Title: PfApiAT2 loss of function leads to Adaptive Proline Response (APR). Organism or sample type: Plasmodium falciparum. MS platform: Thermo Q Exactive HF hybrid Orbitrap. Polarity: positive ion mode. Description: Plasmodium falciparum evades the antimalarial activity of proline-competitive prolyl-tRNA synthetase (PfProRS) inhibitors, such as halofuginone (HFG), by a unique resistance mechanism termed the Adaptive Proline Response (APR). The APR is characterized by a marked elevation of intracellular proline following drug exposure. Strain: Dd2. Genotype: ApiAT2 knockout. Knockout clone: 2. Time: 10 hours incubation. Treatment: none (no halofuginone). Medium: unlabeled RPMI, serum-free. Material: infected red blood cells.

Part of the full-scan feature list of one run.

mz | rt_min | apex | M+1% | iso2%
187.218 | 3.71 | 3.1e5 | - | -
732.182 | 3.71 | 8.8e5 | - | -
733.177 | 3.71 | 7.8e5 | 40 | -
676.179 | 3.72 | 2.4e5 | 45 | -
124.039 | 3.73 | 1.8e6 | - | -
731.179 | 3.74 | 2.0e6 | - | -
186.213 | 3.74 | 6.9e5 | - | -
680.181 | 3.74 | 4.3e5 | 25 | -
108.081 | 3.74 | 2.2e6 | - | -
123.056 | 3.74 | 2.0e6 | - | -
714.152 | 3.74 | 5.1e5 | - | -
74.096 | 3.74 | 5.7e5 | - | -
186.230 | 3.75 | 5.1e5 | - | -
187.218 | 3.76 | 3.2e5 | - | -
170.081 | 3.78 | 6.4e5 | - | -
186.230 | 3.78 | 6.0e5 | - | -
100.076 | 3.78 | 6.6e5 | 8 | -
125.090 | 3.81 | 3.3e5 | - | -
347.123 | 3.82 | 3.0e5 | - | -
74.096 | 3.82 | 5.0e5 | - | -
74.096 | 3.85 | 6.5e5 | - | -
187.218 | 3.85 | 3.4e5 | - | -
187.218 | 3.86 | 2.9e5 | - | -
100.076 | 3.87 | 4.9e5 | - | -
80.948 | 3.88 | 3.1e5 | - | -
80.049 | 3.90 | 1.6e6 | - | -
651.144 | 3.91 | 5.3e5 | - | -
194.067 | 3.92 | 2.0e6 | - | -
338.341 | 3.92 | 1.3e6 | 22 | -
186.213 | 3.92 | 8.4e5 | - | -
339.288 | 3.92 | 3.4e5 | - | -
151.096 | 3.92 | 2.1e6 | 8 | -
186.215 | 3.92 | 8.7e5 | - | -
265.003 | 3.92 | 8.5e5 | - | -
74.096 | 3.92 | 5.7e5 | - | -
187.218 | 3.92 | 3.8e5 | - | -
173.078 | 3.92 | 2.8e5 | - | -
702.170 | 3.94 | 3.0e5 | - | -
89.060 | 3.94 | 3.2e5 | - | -
699.164 | 3.94 | 3.0e5 | - | -
719.197 | 3.95 | 8.4e5 | 38 | -
700.172 | 3.95 | 6.6e5 | - | -
662.201 | 3.95 | 4.2e5 | - | -
718.203 | 3.96 | 9.4e5 | - | -
717.199 | 3.98 | 2.2e6 | - | -
666.203 | 3.98 | 5.9e5 | - | -
74.096 | 3.99 | 5.4e5 | - | -
187.218 | 3.99 | 4.0e5 | - | -
701.176 | 4.00 | 2.7e5 | - | -
118.065 | 4.00 | 6.8e5 | - | -
74.096 | 4.00 | 5.0e5 | - | -
186.213 | 4.01 | 8.5e5 | - | -
80.049 | 4.01 | 5.6e5 | - | -
80.948 | 4.01 | 4.4e5 | - | -
74.096 | 4.03 | 5.2e5 | - | -
186.213 | 4.05 | 9.4e5 | - | -
74.096 | 4.05 | 5.9e5 | - | -
664.161 | 4.05 | 2.9e5 | - | -
166.097 | 4.05 | 2.8e5 | - | -
618.154 | 4.05 | 1.7e6 | 40 | 10
654.131 | 4.05 | 9.2e5 | 44 | 37
187.218 | 4.05 | 4.4e5 | - | -
671.155 | 4.05 | 3.2e5 | 54 | -
139.050 | 4.09 | 5.7e5 | - | -
100.076 | 4.11 | 2.5e5 | - | -
187.218 | 4.11 | 4.6e5 | - | -
187.218 | 4.12 | 4.3e5 | - | -
80.948 | 4.13 | 3.9e5 | - | -
713.065 | 4.13 | 2.8e5 | - | -
186.213 | 4.14 | 1.1e6 | - | -
186.228 | 4.14 | 5.7e5 | - | -
214.180 | 4.14 | 4.1e5 | - | -
651.145 | 4.14 | 7.7e5 | - | -
338.341 | 4.14 | 4.2e5 | 20 | -
187.218 | 4.15 | 5.0e5 | - | -
121.040 | 4.15 | 4.5e5 | - | -
74.096 | 4.16 | 4.7e5 | - | -
80.948 | 4.17 | 3.9e5 | - | -
313.983 | 4.17 | 2.5e5 | - | -
184.206 | 4.20 | 2.9e5 | - | -
705.181 | 4.21 | 4.2e5 | - | -
652.185 | 4.21 | 3.0e5 | - | -
80.948 | 4.22 | 4.1e5 | - | -
186.213 | 4.23 | 1.3e6 | - | -
703.184 | 4.23 | 1.1e6 | 40 | -
686.158 | 4.23 | 3.6e5 | - | -
499.056 | 4.23 | 2.6e5 | - | -
186.214 | 4.23 | 1.3e6 | - | -
685.148 | 4.24 | 3.3e5 | - | -
651.144 | 4.26 | 1.6e6 | - | -
652.151 | 4.26 | 1.2e6 | 28 | -
618.181 | 4.26 | 7.3e5 | 19 | -
338.341 | 4.26 | 6.9e5 | 29 | -
653.143 | 4.26 | 3.3e5 | - | -
672.179 | 4.26 | 2.8e5 | 34 | -
615.183 | 4.26 | 2.7e5 | - | -
648.164 | 4.27 | 3.6e5 | - | -
86.096 | 4.27 | 2.6e5 | - | -
83.576 | 4.27 | 3.5e5 | - | -
664.461 | 4.28 | 2.5e5 | - | -
89.060 | 4.28 | 2.5e5 | - | -
217.104 | 4.28 | 5.2e5 | - | -
83.060 | 4.28 | 3.0e5 | - | -
86.095 | 4.28 | 2.5e5 | - | -
187.218 | 4.29 | 6.5e5 | - | -
614.180 | 4.29 | 6.1e5 | - | -
446.053 | 4.29 | 5.2e5 | - | -
146.980 | 4.29 | 3.4e5 | - | -
442.059 | 4.29 | 2.5e5 | - | -
141.000 | 4.32 | 1.3e6 | - | -
186.215 | 4.33 | 1.7e6 | - | -
196.126 | 4.33 | 3.7e5 | - | -
653.154 | 4.33 | 2.5e5 | - | -
314.091 | 4.35 | 9.6e5 | - | -
80.948 | 4.37 | 4.2e5 | - | -
214.081 | 4.37 | 2.7e5 | - | -
133.086 | 4.37 | 2.5e5 | - | -
186.214 | 4.38 | 1.5e6 | - | -
298.096 | 4.38 | 7.0e5 | - | -
74.096 | 4.39 | 5.8e5 | - | -
654.149 | 4.39 | 3.9e5 | 38 | -
671.176 | 4.40 | 7.0e5 | - | -
83.576 | 4.40 | 4.3e5 | - | -
187.218 | 4.42 | 7.7e5 | - | -
254.069 | 4.42 | 2.7e5 | - | -
339.118 | 4.43 | 3.8e5 | - | -
653.141 | 4.44 | 3.3e5 | - | -
153.040 | 4.44 | 6.0e5 | - | -
83.576 | 4.44 | 5.3e5 | - | -
353.047 | 4.44 | 2.5e5 | - | -
187.218 | 4.46 | 9.0e5 | - | -
338.341 | 4.46 | 6.3e5 | - | -
184.206 | 4.46 | 3.4e5 | - | -
186.213 | 4.47 | 1.9e6 | - | -
187.218 | 4.49 | 9.8e5 | - | -
214.081 | 4.50 | 2.6e5 | - | -
335.334 | 4.52 | 3.1e5 | - | -
334.343 | 4.52 | 3.0e5 | - | -
170.154 | 4.53 | 3.4e5 | - | -
118.065 | 4.54 | 9.8e5 | - | -
186.235 | 4.54 | 5.4e5 | - | -
186.203 | 4.54 | 4.4e5 | - | -
550.628 | 4.55 | 3.7e5 | - | -
217.088 | 4.55 | 3.7e5 | - | -
186.238 | 4.56 | 3.4e5 | - | -
522.597 | 4.56 | 2.8e5 | - | -
139.050 | 4.57 | 7.1e5 | - | -
83.576 | 4.58 | 7.3e5 | - | -
214.079 | 4.58 | 3.1e5 | - | -
186.228 | 4.60 | 2.0e6 | - | -
130.050 | 4.60 | 1.2e6 | - | -
83.576 | 4.60 | 1.0e6 | - | -
190.071 | 4.60 | 7.6e5 | - | -
86.095 | 4.60 | 6.7e5 | - | -
335.292 | 4.60 | 5.5e5 | - | -
711.067 | 4.60 | 4.4e5 | - | -
713.065 | 4.60 | 4.4e5 | - | -
336.052 | 4.60 | 4.2e5 | - | -
284.347 | 4.60 | 3.8e5 | - | -
172.060 | 4.60 | 3.7e5 | - | -
334.271 | 4.60 | 3.4e5 | - | -
326.378 | 4.60 | 3.2e5 | - | -
342.043 | 4.60 | 3.1e5 | - | -
501.053 | 4.60 | 2.7e5 | - | -
393.049 | 4.60 | 2.6e5 | - | -
187.218 | 4.61 | 1.4e6 | - | -
715.061 | 4.61 | 3.3e5 | - | -
220.081 | 4.61 | 4.6e5 | - | -
216.096 | 4.61 | 2.6e5 | - | -
625.517 | 4.62 | 2.9e5 | - | -
597.487 | 4.63 | 2.5e5 | - | -
148.060 | 4.64 | 2.5e5 | - | -
599.503 | 4.65 | 9.5e5 | 49 | -
298.346 | 4.65 | 3.2e5 | - | -
141.000 | 4.65 | 1.8e6 | - | -
313.273 | 4.65 | 3.4e5 | - | -
601.519 | 4.65 | 1.5e6 | 46 | -
362.341 | 4.65 | 7.4e5 | - | -
86.096 | 4.65 | 6.2e5 | - | -
342.043 | 4.65 | 3.0e5 | - | -
332.330 | 4.66 | 5.6e5 | - | -
216.096 | 4.66 | 2.5e5 | - | -
184.206 | 4.67 | 3.6e5 | - | -
577.517 | 4.67 | 3.5e5 | - | -
603.534 | 4.67 | 1.2e6 | 50 | -
575.502 | 4.67 | 3.6e5 | - | -
214.079 | 4.68 | 3.0e5 | - | -
215.088 | 4.68 | 2.5e5 | - | -
242.284 | 4.69 | 1.1e6 | - | -
270.315 | 4.69 | 6.3e5 | - | -
83.827 | 4.69 | 2.7e5 | - | -
83.576 | 4.69 | 9.8e5 | - | -
350.305 | 4.69 | 8.0e5 | - | -
360.362 | 4.69 | 4.0e5 | - | -
334.283 | 4.70 | 1.0e6 | - | -
182.081 | 4.70 | 3.0e5 | - | -
187.218 | 4.70 | 1.5e6 | - | -
304.299 | 4.70 | 3.7e5 | - | -
160.023 | 4.72 | 3.4e5 | - | -
359.305 | 4.72 | 2.6e5 | - | -
159.030 | 4.73 | 4.8e5 | - | -
711.067 | 4.73 | 2.9e5 | - | -
448.050 | 4.73 | 4.3e5 | - | -
348.289 | 4.73 | 1.7e6 | - | -
330.300 | 4.73 | 1.2e6 | 26 | -
368.424 | 4.73 | 6.7e5 | 28 | -
200.237 | 4.73 | 4.6e5 | - | -
377.145 | 4.73 | 3.7e5 | - | -
114.127 | 4.73 | 2.8e5 | - | -
142.159 | 4.74 | 4.4e5 | - | -
286.273 | 4.74 | 4.0e5 | - | -
234.221 | 4.74 | 2.9e5 | - | -
442.059 | 4.74 | 2.7e5 | - | -
212.074 | 4.75 | 3.0e5 | - | -
86.096 | 4.76 | 8.7e5 | - | -
186.512 | 4.76 | 5.5e5 | - | -
185.934 | 4.76 | 5.4e5 | - | -
128.143 | 4.76 | 4.9e5 | - | -
150.055 | 4.76 | 1.9e6 | - | -
349.292 | 4.77 | 4.3e5 | - | -
116.034 | 4.78 | 1.4e6 | - | -
144.982 | 4.79 | 1.8e6 | - | -
74.096 | 4.79 | 1.3e6 | - | -
244.263 | 4.79 | 1.2e6 | - | -
200.201 | 4.79 | 1.1e6 | - | -
118.065 | 4.79 | 1.0e6 | - | -
340.046 | 4.79 | 7.6e5 | - | -
230.247 | 4.79 | 6.3e5 | - | -
218.211 | 4.79 | 5.9e5 | 16 | -
102.128 | 4.79 | 4.2e5 | - | -
651.144 | 4.79 | 4.2e5 | - | -
71.081 | 4.79 | 4.0e5 | - | -
274.274 | 4.79 | 3.6e5 | - | -
214.252 | 4.79 | 3.2e5 | - | -
312.362 | 4.79 | 3.0e5 | - | -
393.050 | 4.79 | 2.9e5 | - | -
182.190 | 4.79 | 2.6e5 | - | -
715.062 | 4.79 | 2.6e5 | - | -
501.053 | 4.79 | 2.4e5 | - | -
228.268 | 4.81 | 1.2e6 | - | -
74.096 | 4.81 | 1.1e6 | - | -
74.024 | 4.81 | 8.9e5 | - | -
444.056 | 4.81 | 4.6e5 | - | -
713.065 | 4.81 | 3.7e5 | - | -
290.295 | 4.81 | 3.3e5 | - | -
499.056 | 4.81 | 2.8e5 | - | -
179.040 | 4.81 | 2.4e5 | - | -
259.282 | 4.81 | 1.7e6 | - | -
130.154 | 4.82 | 4.0e5 | - | -
381.253 | 4.82 | 2.9e5 | - | -
74.096 | 4.82 | 1.1e6 | - | -
131.045 | 4.82 | 1.1e6 | - | -
74.024 | 4.82 | 9.4e5 | - | -
199.032 | 4.82 | 8.7e5 | - | -
239.149 | 4.82 | 8.4e5 | - | -
367.237 | 4.82 | 3.5e5 | 30 | -
230.140 | 4.83 | 1.2e6 | - | -
298.310 | 4.84 | 1.3e6 | 24 | -
144.174 | 4.84 | 2.9e5 | - | -
214.100 | 4.85 | 2.7e5 | - | -
144.982 | 4.85 | 2.1e6 | - | -
146.980 | 4.85 | 8.4e5 | - | -
121.966 | 4.86 | 2.6e5 | - | -
138.043 | 4.86 | 8.2e5 | - | -
116.034 | 4.87 | 1.5e6 | - | -
158.096 | 4.89 | 8.6e5 | 13 | -
118.065 | 4.89 | 9.6e5 | - | -
119.035 | 4.89 | 8.8e5 | - | -
83.060 | 4.89 | 6.9e5 | - | -
109.084 | 4.89 | 6.7e5 | - | -
80.948 | 4.89 | 5.0e5 | - | -
144.138 | 4.89 | 3.1e5 | - | -
261.130 | 4.89 | 2.8e5 | - | -
137.229 | 4.90 | 3.2e5 | - | -
300.325 | 4.90 | 3.0e5 | - | -
137.037 | 4.90 | 3.9e5 | - | -
139.050 | 4.91 | 4.8e5 | - | -
102.128 | 4.93 | 1.2e6 | 8 | -
342.043 | 4.93 | 2.6e5 | - | -
74.096 | 4.93 | 1.3e6 | - | -
119.035 | 4.93 | 8.4e5 | - | -
159.027 | 4.93 | 8.1e5 | - | -
175.071 | 4.94 | 1.3e6 | - | -
338.049 | 4.94 | 8.3e5 | - | -
146.154 | 4.94 | 7.3e5 | - | -
110.035 | 4.94 | 7.2e5 | - | -
165.113 | 4.94 | 9.9e5 | 11 | -
119.035 | 4.95 | 8.6e5 | - | -
288.289 | 4.95 | 7.2e5 | - | -
258.279 | 4.95 | 4.1e5 | - | -
189.087 | 4.95 | 3.6e5 | - | -
98.512 | 4.95 | 4.4e5 | - | -
134.045 | 4.96 | 1.7e6 | - | -
122.097 | 4.96 | 1.7e6 | - | -
142.122 | 4.96 | 2.8e5 | - | -
111.092 | 4.97 | 2.6e5 | - | -
83.060 | 4.97 | 4.8e5 | - | -
282.278 | 4.97 | 2.5e5 | - | -
102.128 | 4.98 | 8.9e5 | - | -
196.094 | 4.98 | 6.2e5 | - | -
742.537 | 4.98 | 6.5e5 | 39 | 27
718.537 | 4.98 | 6.2e5 | 52 | -
720.552 | 4.98 | 4.8e5 | 45 | -
740.521 | 4.98 | 3.4e5 | 55 | -
714.506 | 4.98 | 3.1e5 | 40 | -
692.521 | 4.99 | 3.4e5 | - | -
690.504 | 4.99 | 3.1e5 | 58 | -
198.097 | 4.99 | 2.4e5 | - | -
653.549 | 5.00 | 2.1e6 | 46 | 16
591.534 | 5.00 | 1.9e6 | 43 | 9
339.288 | 5.00 | 1.8e6 | 18 | -
597.487 | 5.00 | 1.8e6 | 44 | -
651.533 | 5.00 | 1.6e6 | 45 | -
589.518 | 5.00 | 1.4e6 | 45 | -
797.530 | 5.00 | 1.0e6 | 46 | -
747.516 | 5.00 | 7.3e5 | 48 | -
629.490 | 5.00 | 4.8e5 | 41 | -
795.514 | 5.00 | 4.8e5 | 49 | -
655.506 | 5.00 | 4.6e5 | 29 | -
769.499 | 5.00 | 4.6e5 | 51 | -
337.273 | 5.00 | 4.6e5 | 26 | -
313.273 | 5.00 | 3.6e5 | - | -
493.292 | 5.00 | 3.6e5 | 35 | -
173.021 | 5.00 | 3.2e5 | - | -
621.487 | 5.00 | 2.7e5 | 56 | -
613.517 | 5.00 | 2.6e5 | 55 | -
341.304 | 5.00 | 2.6e5 | - | -
790.557 | 5.01 | 2.1e6 | 42 | -
549.488 | 5.01 | 1.7e6 | 40 | -
749.531 | 5.01 | 1.5e6 | 45 | 12
794.588 | 5.01 | 1.5e6 | 37 | 11
623.502 | 5.01 | 1.4e6 | 47 | -
563.502 | 5.01 | 1.3e6 | 40 | 6
629.549 | 5.01 | 1.2e6 | 41 | 13
773.530 | 5.01 | 1.2e6 | 37 | -
788.542 | 5.01 | 1.1e6 | 45 | -
771.514 | 5.01 | 1.0e6 | 46 | -
777.561 | 5.01 | 9.2e5 | 55 | -
799.545 | 5.01 | 5.5e5 | - | -
147.076 | 5.01 | 4.4e5 | - | -
587.503 | 5.01 | 4.3e5 | 45 | -
762.526 | 5.01 | 4.0e5 | - | -
475.281 | 5.01 | 3.0e5 | - | -
227.033 | 5.01 | 3.0e5 | - | -
547.471 | 5.01 | 2.8e5 | 33 | -
467.372 | 5.01 | 2.6e5 | - | -
617.549 | 5.01 | 2.5e5 | - | -
764.542 | 5.01 | 1.0e6 | 46 | -
74.096 | 5.01 | 1.0e6 | - | -
649.517 | 5.01 | 3.0e5 | - | -
493.387 | 5.01 | 2.7e5 | 38 | -
786.526 | 5.02 | 3.0e5 | - | -
652.152 | 5.03 | 1.3e6 | 45 | 33
667.184 | 5.03 | 2.9e5 | 37 | -
130.159 | 5.03 | 1.7e6 | - | -
202.216 | 5.03 | 4.4e5 | - | -
288.289 | 5.03 | 4.2e5 | - | -
338.341 | 5.03 | 3.6e5 | - | -
619.184 | 5.04 | 3.3e5 | - | -
182.104 | 5.04 | 2.8e5 | - | -
614.180 | 5.05 | 1.6e6 | 35 | -
118.065 | 5.05 | 8.3e5 | - | -
449.148 | 5.06 | 5.0e5 | - | -
466.175 | 5.06 | 4.7e5 | 20 | -
98.512 | 5.07 | 4.8e5 | - | -
159.969 | 5.07 | 2.8e5 | - | -
131.930 | 5.07 | 2.7e5 | - | -
100.076 | 5.07 | 3.1e5 | - | -
651.144 | 5.08 | 1.2e6 | - | -
674.134 | 5.08 | 8.9e5 | 36 | 33
118.065 | 5.08 | 8.4e5 | - | -
653.141 | 5.08 | 3.7e5 | - | -
666.131 | 5.08 | 3.2e5 | - | -
195.123 | 5.08 | 2.5e5 | - | -
159.027 | 5.08 | 2.9e5 | - | -
123.081 | 5.11 | 3.4e5 | - | -
108.081 | 5.11 | 1.2e6 | - | -
130.159 | 5.11 | 7.8e5 | - | -
146.081 | 5.11 | 3.8e5 | 8 | -
239.148 | 5.11 | 2.5e5 | - | -
141.958 | 5.13 | 8.2e5 | - | -
98.512 | 5.13 | 6.1e5 | - | -
159.969 | 5.13 | 3.6e5 | - | -
110.020 | 5.13 | 2.6e5 | - | -
108.081 | 5.13 | 1.2e6 | - | -
214.081 | 5.14 | 3.2e5 | - | -
268.104 | 5.14 | 8.7e5 | 11 | -
483.376 | 5.16 | 6.7e5 | 55 | -
213.983 | 5.17 | 3.7e5 | - | -
469.360 | 5.22 | 3.6e5 | 67 | -
108.081 | 5.22 | 1.2e6 | - | -
230.140 | 5.22 | 1.2e6 | - | -
125.071 | 5.22 | 3.4e5 | 8 | -
141.958 | 5.23 | 1.9e6 | 4 | 6
172.956 | 5.23 | 1.1e6 | - | -
159.969 | 5.23 | 8.0e5 | - | -
98.512 | 5.23 | 7.4e5 | - | -
131.930 | 5.23 | 7.2e5 | - | -
223.988 | 5.23 | 4.0e5 | - | -
113.964 | 5.23 | 3.6e5 | - | -
